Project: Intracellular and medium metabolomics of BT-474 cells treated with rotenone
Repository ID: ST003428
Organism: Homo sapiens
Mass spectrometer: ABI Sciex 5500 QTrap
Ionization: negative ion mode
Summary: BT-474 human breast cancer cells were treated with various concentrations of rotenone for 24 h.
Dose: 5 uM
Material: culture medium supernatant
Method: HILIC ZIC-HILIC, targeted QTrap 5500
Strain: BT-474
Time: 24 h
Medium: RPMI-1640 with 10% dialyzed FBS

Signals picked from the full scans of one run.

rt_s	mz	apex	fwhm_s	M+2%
406	71.014	3.8e4	4	-
406	128.035	2.2e2	4	-
407	88.040	6.1e3	9	-
408	78.960	4.1e2	5	-
411	88.040	6.7e3	6	-
411	74.007	1.3e3	5	-
416	88.040	5.5e3	7	-
417	128.035	6.6e2	4	-
418	74.007	1.6e3	4	-
424	88.040	6.9e3	15	-
425	71.014	4.9e4	3	-
428	78.960	5.1e2	4	-
432	71.014	5.7e4	12	-
432	88.040	6.6e3	3	-
433	120.012	3.6e3	8	-
437	71.014	4.5e4	4	-
440	74.007	1.3e3	5	-
447	115.004	1.5e4	60	-
448	120.012	2.0e4	18	-
470	73.033	9.9e3	180	-
474	99.009	2.6e3	36	-
478	88.040	6.7e3	65	-
490	71.014	5.5e4	30	-
512	408.011	8.0e1	4	-
595	173.009	3.4e3	230	-
633	111.009	1.5e4	216	-
768	131.083	9.4e3	28	-
770	156.078	5.4e2	28	-
854	156.078	1.4e2	3	-
877	156.078	1.3e2	3	-
895	156.078	1.1e2	2	-
924	156.078	1.0e2	1	-
929	156.078	1.0e2	2	-
940	156.078	1.2e2	2	-
945	156.078	1.0e2	4	-
955	156.078	1.2e2	1	-
969	156.078	9.6e1	2	-
972	156.078	1.1e2	2	-
984	156.078	1.0e2	2	-
1008	156.078	7.2e1	5	-
